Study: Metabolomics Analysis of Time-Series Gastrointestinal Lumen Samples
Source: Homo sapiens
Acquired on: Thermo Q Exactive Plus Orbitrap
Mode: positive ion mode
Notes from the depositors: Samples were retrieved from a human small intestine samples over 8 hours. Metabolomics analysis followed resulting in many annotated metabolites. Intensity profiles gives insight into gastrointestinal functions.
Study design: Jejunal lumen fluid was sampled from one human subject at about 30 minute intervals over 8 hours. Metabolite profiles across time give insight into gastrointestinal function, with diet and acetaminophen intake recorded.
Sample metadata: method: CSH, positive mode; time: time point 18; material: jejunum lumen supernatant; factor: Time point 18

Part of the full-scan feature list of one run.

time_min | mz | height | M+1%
2.96 | 346.8822 | 1.5e5 | -
2.96 | 379.2830 | 1.3e5 | -
2.96 | 138.1282 | 1.1e5 | -
2.96 | 217.1057 | 1.0e5 | -
2.96 | 214.0356 | 4.4e5 | -
2.97 | 288.9232 | 5.4e5 | -
2.97 | 414.8699 | 1.1e5 | -
2.97 | 1149.7001 | 1.0e5 | 84
2.98 | 367.2833 | 5.3e5 | 23
2.98 | 1141.1895 | 2.9e5 | 133
2.98 | 173.0792 | 9.9e4 | -
2.99 | 225.2101 | 1.5e5 | -
2.99 | 456.3487 | 1.2e5 | -
2.99 | 215.1057 | 1.1e5 | -
2.99 | 398.8990 | 1.1e5 | -
3.00 | 216.9235 | 3.2e5 | -
3.00 | 214.0374 | 1.6e5 | -
3.00 | 214.0644 | 1.1e5 | -
3.01 | 532.3869 | 2.6e5 | -
3.01 | 501.3443 | 2.0e5 | -
3.01 | 198.1787 | 1.6e5 | -
3.01 | 196.1215 | 9.3e4 | -
3.02 | 545.3820 | 5.5e5 | -
3.02 | 381.3010 | 4.4e5 | 20
3.02 | 574.4338 | 4.3e5 | 35
3.02 | 559.3980 | 3.9e5 | 30
3.02 | 362.9276 | 2.4e5 | -
3.02 | 441.3231 | 1.9e5 | -
3.02 | 352.8991 | 1.5e5 | -
3.02 | 466.8868 | 1.3e5 | -
3.02 | 159.0659 | 1.3e5 | -
3.02 | 218.9206 | 1.2e5 | -
3.02 | 136.5980 | 1.2e5 | -
3.02 | 129.5903 | 1.0e5 | -
3.02 | 429.2416 | 9.3e4 | -
3.03 | 424.8983 | 1.5e5 | -
3.03 | 420.8866 | 1.5e5 | -
3.03 | 294.9401 | 1.3e5 | -
3.03 | 124.0874 | 1.1e5 | -
3.03 | 1013.1365 | 2.0e5 | 89
